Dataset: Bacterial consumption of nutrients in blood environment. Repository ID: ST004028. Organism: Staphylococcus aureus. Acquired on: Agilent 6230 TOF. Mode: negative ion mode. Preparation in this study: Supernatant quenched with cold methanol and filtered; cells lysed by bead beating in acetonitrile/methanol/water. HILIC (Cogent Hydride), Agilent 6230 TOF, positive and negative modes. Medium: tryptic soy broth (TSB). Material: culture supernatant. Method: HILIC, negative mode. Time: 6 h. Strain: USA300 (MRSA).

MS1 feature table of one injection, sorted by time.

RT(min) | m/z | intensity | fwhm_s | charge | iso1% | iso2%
3.50 | 819.198 | 5.8e3 | 11 | - | - | -
3.52 | 571.267 | 2.8e4 | 21 | - | - | -
3.52 | 523.089 | 1.8e4 | 19 | - | - | -
3.52 | 803.182 | 1.4e4 | 14 | 1 | 36 | 27
3.52 | 670.327 | 1.3e4 | 19 | 1 | 43 | -
3.52 | 654.304 | 1.3e4 | 22 | - | - | -
3.52 | 457.107 | 9.7e3 | 18 | - | - | -
3.52 | 635.243 | 7.1e3 | 15 | - | - | -
3.52 | 835.121 | 6.2e3 | 13 | - | - | -
3.52 | 582.097 | 6.1e3 | 14 | - | - | -
3.53 | 741.184 | 2.1e4 | 15 | 1 | 35 | 47
3.53 | 684.236 | 1.5e4 | 9 | - | - | -
3.53 | 611.241 | 8.0e3 | 36 | - | - | -
3.53 | 477.011 | 7.8e3 | 18 | - | - | -
3.53 | 1145.294 | 7.3e3 | 10 | 1 | 58 | -
3.55 | 445.072 | 4.8e4 | 20 | - | - | -
3.55 | 777.159 | 3.5e4 | 15 | 1 | 32 | 72
3.55 | 839.159 | 3.3e4 | 15 | 1 | 31 | 43
3.55 | 459.044 | 2.0e4 | 20 | 1 | 29 | -
3.55 | 751.211 | 1.9e4 | 13 | 1 | 38 | -
3.55 | 447.071 | 1.7e4 | 18 | - | - | -
3.55 | 832.392 | 1.6e4 | 18 | - | - | -
3.55 | 861.140 | 1.2e4 | 17 | - | - | -
3.55 | 479.092 | 1.1e4 | 20 | - | - | -
3.55 | 581.038 | 8.1e3 | 23 | - | - | -
3.55 | 656.316 | 7.5e3 | 11 | - | - | -
3.55 | 897.117 | 7.3e3 | 16 | - | - | -
3.55 | 700.297 | 6.9e3 | 10 | - | - | -
3.55 | 431.142 | 5.9e3 | 11 | - | - | -
3.55 | 809.169 | 5.8e3 | 12 | - | - | -
3.57 | 579.207 | 4.3e4 | 22 | 1 | 30 | -
3.57 | 456.106 | 2.7e4 | 20 | - | - | -
3.57 | 603.172 | 1.2e4 | 9 | - | - | -
3.57 | 572.271 | 9.1e3 | 22 | - | - | -
3.57 | 919.101 | 5.7e3 | 14 | - | - | -
3.58 | 513.061 | 1.6e4 | 21 | - | - | -
3.58 | 671.226 | 9.1e3 | 20 | - | - | -
3.58 | 292.060 | 6.5e3 | 11 | - | - | -
3.58 | 111.863 | 5.8e3 | 6 | - | - | -
3.60 | 435.043 | 3.1e4 | 23 | 1 | 18 | 73
3.60 | 716.322 | 1.9e4 | 23 | 1 | 44 | -
3.60 | 499.043 | 1.4e4 | 25 | - | - | -
3.60 | 711.255 | 8.0e3 | 41 | - | - | -
3.60 | 515.058 | 7.0e3 | 18 | - | - | -
3.60 | 505.028 | 6.1e3 | 19 | - | - | -
3.62 | 557.001 | 8.6e3 | 26 | - | - | -
3.62 | 362.940 | 5.8e3 | 19 | - | - | -
3.63 | 503.031 | 9.0e3 | 23 | - | - | -
3.65 | 365.090 | 1.5e4 | 16 | - | - | -
3.65 | 555.002 | 1.3e4 | 25 | - | - | -
3.65 | 568.156 | 1.2e4 | 24 | - | - | -
3.65 | 545.200 | 6.3e3 | 25 | - | - | -
3.67 | 865.366 | 2.0e4 | 13 | 1 | 46 | 24
3.67 | 406.116 | 1.9e4 | 27 | - | - | -
3.67 | 537.263 | 1.0e4 | 24 | - | - | -
3.67 | 499.192 | 8.5e3 | 5 | - | - | -
3.67 | 367.090 | 7.6e3 | 13 | - | - | -
3.67 | 1021.618 | 7.0e3 | 9 | - | - | -
3.68 | 277.078 | 1.5e4 | 17 | - | - | -
3.68 | 923.323 | 5.7e3 | 11 | - | - | -
3.70 | 823.553 | 2.9e4 | 13 | 1 | 51 | 19
3.70 | 290.077 | 2.0e4 | 11 | - | - | -
3.70 | 815.342 | 1.4e4 | 28 | 1 | 48 | -
3.70 | 264.057 | 8.5e3 | 9 | - | - | -
3.70 | 303.140 | 5.9e3 | 11 | - | - | -
3.72 | 137.891 | 2.4e4 | 94 | - | - | -
3.72 | 599.243 | 6.2e3 | 16 | - | - | -
3.73 | 613.265 | 1.4e4 | 34 | - | - | -
3.73 | 382.185 | 1.1e4 | 8 | - | - | -
3.73 | 346.106 | 6.1e3 | 10 | - | - | -
3.75 | 309.089 | 3.8e4 | 12 | - | - | -
3.75 | 226.038 | 1.9e4 | 16 | - | - | -
3.75 | 419.137 | 1.5e4 | 25 | - | - | -
3.75 | 240.988 | 6.0e3 | 21 | - | - | -
3.77 | 343.134 | 2.8e4 | 13 | - | - | -
3.77 | 311.079 | 1.6e4 | 8 | - | - | -
3.77 | 382.106 | 1.4e4 | 15 | - | - | -
3.77 | 470.193 | 1.2e4 | 37 | - | - | -
3.77 | 479.252 | 1.1e4 | 4 | - | - | -
3.77 | 262.059 | 1.1e4 | 17 | - | - | -
3.77 | 235.041 | 7.6e3 | 23 | - | - | -
3.77 | 467.212 | 5.7e3 | 6 | - | - | -
3.78 | 621.229 | 3.7e4 | 23 | 1 | 34 | -
3.78 | 319.082 | 1.7e4 | 10 | - | - | -
3.78 | 154.927 | 1.6e4 | 43 | - | - | -
3.78 | 321.089 | 8.7e3 | 14 | - | - | -
3.78 | 418.169 | 6.4e3 | 12 | - | - | -
3.78 | 308.095 | 6.1e3 | 15 | - | - | -
3.80 | 612.263 | 3.6e4 | 27 | - | - | -
3.80 | 378.207 | 2.6e4 | 11 | - | - | -
3.80 | 643.210 | 2.3e4 | 21 | - | - | -
3.80 | 455.246 | 1.8e4 | 20 | 1 | 38 | -
3.80 | 138.889 | 9.4e3 | 44 | - | - | -
3.80 | 763.169 | 9.0e3 | 19 | - | - | -
3.80 | 338.148 | 7.9e3 | 8 | - | - | -
3.80 | 247.091 | 6.4e3 | 9 | - | - | -
3.82 | 342.165 | 4.4e4 | 27 | - | - | -
3.82 | 581.210 | 4.3e4 | 21 | 1 | 33 | -
3.82 | 817.444 | 2.1e4 | 17 | 1 | 54 | -
3.82 | 533.215 | 2.0e4 | 18 | - | - | -
